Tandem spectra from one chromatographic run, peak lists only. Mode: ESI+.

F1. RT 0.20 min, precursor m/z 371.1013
355.0699 100
341.2339 37
91.9775 18
91.9408 16
191.8696 15
91.9470 14
143.0372 13
92.0289 12
92.0037 12
191.9866 12
191.9644 11
262.9181 11
343.4015 11
191.7720 10
91.9550 10
191.8127 9
91.9212 9
92.0559 9
192.1418 9
91.9663 8
91.9929 8
317.2579 7
192.0650 7
173.0734 7
91.9836 7
156.9834 7
92.0722 7
191.8322 7

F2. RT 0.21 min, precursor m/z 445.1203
429.0891 100
341.2599 37
191.7697 17
191.9381 16
143.0344 16
192.0905 12
191.9751 12
262.9114 11
343.3963 10
359.0283 10
192.1684 9
307.6831 9
341.1513 7
341.0108 7
192.1131 7
317.2472 7
192.0127 7
192.1384 6
192.0628 6
192.0372 5
151.9481 5
252.2565 5
352.8771 5
192.2444 5
195.1782 4
192.2160 4

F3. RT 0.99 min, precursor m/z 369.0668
256.0084 100
249.1074 35
136.0481 26
341.2039 26
191.7802 15
91.9282 10
143.0411 9
91.9514 9
91.9708 9
262.9145 9
92.0149 8
191.9424 8
192.0176 8
191.8825 8
191.8630 7
91.9762 7
343.3989 7
92.0339 7
191.8014 7
91.9394 6
142.9474 6
91.9640 6
91.9034 6
317.1366 6
91.9591 6
92.0413 6
91.9897 6
192.0945 6

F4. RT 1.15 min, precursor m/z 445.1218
429.0894 100
341.2032 42
191.8855 13
191.7991 13
191.9457 13
262.9189 11
317.3100 11
191.8492 10
317.1906 10
191.7766 10
343.4039 10
341.0918 10
192.0224 9
348.9492 8
191.8340 8
341.3069 7
307.6718 7
191.8165 7
341.0214 7
353.2540 7
191.9949 7
191.9055 6
186.8332 6
110.9910 6
353.1968 6
191.9710 6
127.9446 5
403.1945 5

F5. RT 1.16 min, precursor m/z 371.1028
355.0699 100
341.2002 34
353.1862 15
191.8952 15
91.9858 14
173.0624 13
143.0269 13
92.0068 12
191.9484 10
92.0365 8
192.0029 8
92.0612 8
91.9558 7
317.3225 7
91.9780 7
343.3961 7
92.0868 7
341.3011 7
91.9609 7
191.9680 7
192.0409 7
262.9215 7
191.8424 7
192.0602 7
192.1161 6
192.1934 6
92.0154 6
192.0770 6

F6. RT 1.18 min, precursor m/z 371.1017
355.0699 100
341.1926 17
341.1590 16
353.2043 15
173.0700 12
191.8356 11
343.3952 11
91.9613 11
91.9401 10
191.9514 10
91.9294 9
91.9881 9
143.0340 9
91.9533 9
348.9240 8
191.8910 8
92.0146 8
91.9259 8
262.9131 8
92.0293 7
191.9304 7
191.7767 7
91.9146 6
191.8006 6
92.0543 6
92.0345 6
317.2044 6
91.9769 5

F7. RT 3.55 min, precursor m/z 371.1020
355.0704 100
341.1672 25
91.9045 15
191.9606 12
191.8036 12
239.7817 9
91.9303 9
91.9987 9
343.3832 9
91.9472 8
91.9527 8
91.9241 7
91.9101 7
262.9009 7
91.8951 7
191.9185 7
143.1753 7
91.9876 6
191.9368 6
191.8865 6
91.9170 6
91.8694 6
91.8762 6
191.7688 5
341.2552 5
92.0241 5
92.0311 5
191.9813 5

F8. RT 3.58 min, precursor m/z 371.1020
355.0701 100
341.2064 30
91.8863 14
91.9386 13
191.8190 12
191.9641 11
143.1801 10
262.9081 10
191.8858 10
343.3895 10
91.9215 10
91.8984 9
239.7901 8
91.9106 8
91.9559 7
341.1046 7
91.9792 7
191.7968 6
192.0384 6
92.0033 6
192.0755 6
316.9927 5
317.3458 5
92.0192 5
307.9964 5
191.8477 5
341.1606 4
191.7781 4

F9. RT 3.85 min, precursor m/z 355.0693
285.0097 100
266.9996 48
341.1918 45
191.9599 26
91.9197 17
91.9254 17
143.1770 17
91.9091 16
268.9783 16
91.8933 16
91.9518 14
343.3731 14
91.9779 14
191.8177 13
191.8807 13
191.8368 13
239.7852 13
262.8958 12
92.0041 11
348.8815 11
91.8820 11
91.9920 10
341.2984 10
91.8747 10
92.0173 10
341.2480 9
92.0683 9
91.9857 9

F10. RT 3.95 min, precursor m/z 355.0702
285.0097 100
341.1846 60
266.9988 36
191.9736 31
91.9559 23
191.8970 21
91.9040 20
268.9783 20
143.1871 20
239.8011 19
191.8714 18
343.3739 16
91.9946 15
91.9174 15
262.8969 15
91.9777 15
92.0747 13
191.7952 13
91.8792 13
191.8093 12
308.0067 12
92.0486 11
91.8744 11
91.9281 11
92.0026 11
92.0283 10
191.9272 10
91.9886 10

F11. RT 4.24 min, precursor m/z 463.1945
287.1621 100
191.1042 31
341.2065 15
191.8994 5
262.9054 5
191.9850 4
191.8855 4
191.8503 4
192.0657 4
343.3839 4
348.9296 4
143.1847 3
317.2335 3
191.8181 3
191.9455 3
191.8327 3
191.9617 3
454.7095 3
239.7932 3
191.9254 2
140.9195 2
192.0275 2
239.8062 2
191.7715 2
192.1426 2
238.8846 2

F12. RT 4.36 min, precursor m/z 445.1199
429.0890 100
341.2050 37
283.6847 20
343.3764 12
262.8988 11
191.8112 10
191.9023 10
191.8394 10
341.0150 10
143.1770 10
213.8784 9
191.8785 9
192.0078 8
191.9296 8
191.7700 8
348.9309 7
317.1591 6
191.9590 6
317.0809 6
191.9771 6
341.3107 5
294.7570 5
434.9427 5
191.9877 5
341.0996 5
210.2008 5
239.0724 5
339.2520 5

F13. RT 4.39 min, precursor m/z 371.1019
355.0699 100
341.2309 32
91.8839 13
91.9639 13
91.9054 12
91.9153 12
191.8328 11
91.8791 11
341.1919 11
91.9490 10
191.9232 10
143.1732 10
91.8934 9
191.8159 9
92.0063 8
262.8938 8
91.8589 8
343.3752 8
91.9420 7
191.7948 7
91.9589 7
191.9994 7
191.8502 7
91.9240 6
213.8747 6
191.8852 6
92.0565 6
91.9899 5

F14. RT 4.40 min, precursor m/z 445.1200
429.0890 100
341.2320 38
191.9618 16
191.8520 14
343.3746 13
143.1775 13
239.7843 12
341.0178 12
191.9447 9
262.8958 9
191.8938 8
191.8185 8
317.0434 7
157.1403 7
191.8785 7
192.0237 6
191.9140 6
317.1692 6
341.3398 6
317.1464 6
284.0794 5
191.7911 5
191.8039 5
192.1016 5
348.9256 5
331.3807 5
353.1506 5
317.2068 5

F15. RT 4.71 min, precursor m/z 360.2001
265.1071 100
341.2323 28
283.1169 14
91.9402 14
191.8096 11
343.3757 10
239.7902 10
143.1818 10
91.9323 9
91.9220 9
262.8998 9
92.0462 9
239.0913 8
91.9554 8
91.9460 8
91.9175 8
191.8536 7
92.0198 7
307.9975 7
149.0609 7
191.7736 7
317.2021 7
91.9658 6
192.0395 6
92.0336 6
91.9613 6
317.0118 6
91.8947 6

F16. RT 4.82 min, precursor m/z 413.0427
325.0638 100
369.0534 16
341.2694 16
341.2282 15
191.7778 8
341.0555 8
262.9029 8
143.1839 7
191.9681 7
343.3808 7
191.9240 7
239.7977 6
341.1184 6
317.1252 6
191.8430 6
191.9027 5
308.0049 5
316.9135 5
191.8061 5
191.8828 5
348.9007 4
317.0230 4
166.0801 3
192.0015 3
283.2973 3
356.9872 3
282.2767 3
136.8297 3

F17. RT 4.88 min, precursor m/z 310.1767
265.1186 100
91.8979 11
91.9614 9
91.8935 9
262.8980 9
191.9287 9
143.1896 8
191.7872 8
191.8637 8
91.9686 8
191.8247 7
308.0138 7
191.9744 7
91.8693 7
192.0074 7
91.9131 7
91.9280 6
239.8046 6
92.0471 5
91.9225 5
157.1510 5
92.0309 5
91.9458 5
91.9951 5
92.0019 4
92.0209 4
191.9960 4
191.8482 4

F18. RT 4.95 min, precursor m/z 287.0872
177.0674 100
270.0744 15
69.0287 9
69.0346 9
191.9813 9
69.0680 9
69.0231 7
91.9014 7
69.0206 7
69.0062 7
91.8915 7
69.0125 6
91.8886 6
69.0028 6
262.9079 6
239.8088 6
69.0849 5
69.0427 5
69.0593 5
91.8760 5
191.9099 5
91.9443 4
69.0466 4
191.8085 4
91.9630 4
91.9550 4
68.9976 4
69.1031 4

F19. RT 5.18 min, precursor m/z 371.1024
355.0698 100
341.2267 36
91.9216 17
191.9772 14
239.8033 13
91.9368 13
91.9013 12
143.1898 11
91.8694 11
91.9993 10
343.3800 10
91.8928 10
191.7816 10
191.9161 10
91.8743 10
191.8421 9
317.1451 9
92.0323 9
91.9826 9
262.8996 8
317.0119 8
91.8634 8
92.0256 8
341.1196 8
348.9185 8
308.0193 8
91.9579 8
316.9311 7

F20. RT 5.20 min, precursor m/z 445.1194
429.0883 100
341.2754 41
191.7688 18
343.3637 16
191.9704 14
143.1807 11
262.8877 11
341.2274 11
317.0920 10
191.8717 10
191.8990 10
341.0185 9
316.9301 9
191.8422 7
191.9973 7
191.8237 7
191.9202 7
341.3278 7
341.3831 6
409.7566 6
191.9505 5
248.8896 5
279.1704 5
334.7224 5
183.1013 5

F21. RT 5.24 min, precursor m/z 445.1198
429.0889 100
341.2745 37
239.7868 14
143.1787 13
191.9637 12
191.8662 11
191.7826 9
191.8027 9
262.8842 9
343.3584 9
341.1589 8
191.9450 8
346.7380 8
341.0133 8
341.3854 7
191.8427 6
316.9756 6
191.9230 6
348.8943 6
317.0573 5
317.1619 5
237.9865 5
191.8208 5
192.0382 5
416.4255 5
207.1011 5
118.0770 4
199.1268 4

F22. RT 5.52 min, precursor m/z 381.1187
205.0861 100
341.2436 21
191.9545 9
91.8985 8
91.9170 7
143.1717 6
191.8161 6
91.9242 6
91.8732 5
91.9774 5
191.8774 5
262.9012 5
91.9441 5
91.9537 5
92.0020 5
91.9626 5
343.3783 5
191.7883 4
191.8328 4
239.7751 4
341.3468 4
91.9065 4
91.9398 4
91.9120 4
317.0771 4
192.0359 4
91.9838 4
317.0240 3

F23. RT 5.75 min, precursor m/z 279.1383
144.0654 100
262.1075 64
247.1079 34
69.0271 11
69.0351 10
69.0603 10
91.8960 10
69.0434 8
69.0184 7
191.8348 7
69.0725 7
143.0802 7
91.9452 7
69.0502 7
69.0406 7
69.0650 6
91.9637 6
91.9904 6
69.0897 6
91.9127 6
191.7755 6
69.0226 6
69.0113 6
69.1030 6
191.9736 5
69.0553 5
69.0067 5
91.8867 5

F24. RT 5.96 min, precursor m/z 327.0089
251.0003 100
190.9901 59
174.9919 25
91.9007 18
91.9862 16
191.9669 16
191.7720 14
91.9339 13
143.0361 13
191.0609 12
91.9658 11
262.9027 11
92.0154 11
91.9125 11
191.8569 10
191.8872 10
190.9219 10
91.9454 10
192.0531 10
191.8236 9
307.6852 9
91.9073 8
317.1006 8
98.9839 8
91.9765 8
191.7893 8
91.9590 8
191.9060 8

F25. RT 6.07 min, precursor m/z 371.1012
355.0702 100
341.2405 45
91.9439 20
191.8126 17
262.8990 16
91.9133 16
143.0363 15
191.9444 15
91.9229 15
91.9160 14
191.8683 14
343.3815 14
91.9354 14
191.7957 12
191.8322 12
92.0121 11
192.0227 11
91.9868 11
191.9679 11
317.1702 10
341.1847 10
91.9642 10
191.7711 9
307.6846 9
92.0376 9
91.9561 9
92.0195 8
91.9933 8

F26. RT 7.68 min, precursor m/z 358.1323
278.1754 100
341.2698 41
91.8804 16
191.9691 14
239.7947 13
143.1839 13
262.8855 13
191.8461 13
343.3607 13
191.9227 12
191.8217 12
91.9373 12
91.9811 11
91.8720 11
91.9640 11
91.9126 11
92.0068 11
91.8976 11
91.8876 11
91.9098 10
91.9498 9
191.7792 8
91.9900 8
317.0142 8
91.9243 8
191.8990 8
316.8348 8
91.9745 8

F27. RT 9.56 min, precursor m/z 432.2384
387.1801 100
283.6853 18
341.3046 17
341.3379 10
239.8013 9
143.1877 9
191.9778 8
343.3359 8
262.8659 7
191.7851 6
341.3939 6
281.1021 5
308.0139 5
341.2054 5
316.7701 5
191.8876 4
191.8090 4
317.0834 4
191.9065 4
383.8031 4
191.9615 4
267.1229 4
316.9482 3
191.8622 3
317.2380 3
194.0471 3
110.8847 3
316.8963 3

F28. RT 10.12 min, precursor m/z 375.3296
313.2375 100
211.2056 26
341.3035 15
91.9061 6
91.8811 6
143.1828 6
343.3456 5
91.8989 5
191.7870 5
239.7922 5
91.9210 5
91.8691 5
191.9673 4
262.8730 4
91.9620 4
123.1168 4
91.9119 4
193.1941 3
341.3442 3
191.9297 3
91.9868 3
317.0375 3
91.9280 3
91.9317 3
191.8496 3
191.8033 3
316.9352 3
348.9354 3

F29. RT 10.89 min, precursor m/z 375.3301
313.2375 100
341.3279 34
211.2063 32
91.8600 21
191.9734 11
91.9336 11
143.1882 10
91.9110 10
91.8809 10
262.8830 10
308.0100 9
239.8002 9
343.3561 9
91.9584 9
191.7829 9
191.8602 7
316.8999 7
91.9838 7
91.9280 7
91.8941 6
191.8206 6
191.8377 6
92.0103 6
316.7475 6
317.0936 5
229.2190 5
283.8806 5
191.9153 5

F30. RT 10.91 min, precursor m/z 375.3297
313.2375 100
341.3424 42
211.2058 30
91.8888 22
191.9769 13
262.8908 12
308.0185 10
343.3653 10
143.1898 10
91.8692 10
91.8795 10
191.7731 10
191.8516 10
91.9147 10
239.8069 9
91.8997 9
191.9959 9
91.9224 9
91.9859 8
91.9485 8
316.7949 7
91.9728 7
170.9747 7
91.9685 7
231.9067 7
91.9604 6
191.8338 6

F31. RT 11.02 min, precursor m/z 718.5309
701.5051 100
481.2550 37
672.9683 37
341.3380 33
467.3400 30
693.0061 26
341.3072 21
343.3519 18
341.3817 17
262.8800 16
316.7900 11
474.9231 11
191.8413 10
683.8887 10
316.7370 9
621.1753 9
213.8922 9
316.9027 8
191.7913 8
348.9265 8
672.8286 8
341.2017 7
191.9171 7
383.8000 7
211.0784 6
465.7601 6
270.7061 6
487.4633 6

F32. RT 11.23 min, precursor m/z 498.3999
481.3738 100
341.3673 33
467.3368 19
191.9668 13
191.7767 12
143.1828 12
239.7914 10
343.3496 10
474.8920 8
191.8537 8
262.8786 7
307.9985 7
316.8187 7
341.2623 6
157.1421 5
191.8039 5
191.9300 5
467.2792 5
467.4722 4
341.3085 4
269.1991 4
143.1490 4
128.0961 3
128.0896 3

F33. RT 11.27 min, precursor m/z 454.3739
437.3470 100
341.3600 48
191.9574 14
143.1755 13
239.7820 13
316.9823 12
262.8749 12
343.3462 11
348.9089 11
191.7685 10
316.7941 10
341.3135 9
383.8194 8
191.8065 8
191.8170 8
191.7847 8
191.9226 7
191.8624 7
316.8514 7
191.9041 7
341.0303 6
348.2765 5
140.0792 5
197.0310 5
158.1724 5

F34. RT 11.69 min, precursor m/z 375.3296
313.2374 100
341.3680 48
283.6853 32
91.8599 19
211.2053 17
91.9202 16
91.8891 15
343.3526 15
262.8775 14
91.8674 13
191.8558 12
91.9462 12
91.9720 11
191.8323 11
191.8768 11
191.7979 10
91.9102 10
91.9347 10
316.8822 10
91.9009 9
91.8815 9
239.8009 9
191.9547 9
91.9594 8
143.1826 8
341.3171 8
191.7778 8
92.0754 8

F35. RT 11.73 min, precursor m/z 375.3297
313.2371 100
341.3648 50
191.9625 24
211.2059 22
143.1793 20
343.3418 17
262.8752 17
91.8812 16
91.9393 15
91.8917 15
239.7880 13
91.8612 13
91.9646 13
191.7856 12
91.9035 11
316.8354 11
191.8111 11
91.9123 11
91.9898 10
157.1410 9
307.9928 9
191.8627 9
191.7688 8
316.6633 8
91.9291 7
92.0164 7

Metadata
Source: Homo sapiens
Acquired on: LTQ Orbitrap
Study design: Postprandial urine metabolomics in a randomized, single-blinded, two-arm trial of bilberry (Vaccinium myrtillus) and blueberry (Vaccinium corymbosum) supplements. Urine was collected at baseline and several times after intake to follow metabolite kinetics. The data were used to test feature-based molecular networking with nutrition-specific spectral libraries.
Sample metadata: method: positive ionization, DDA, LTQ Orbitrap; material: urine; time: 120 min; treatment: bilberry (Vaccinium myrtillus) supplement
Data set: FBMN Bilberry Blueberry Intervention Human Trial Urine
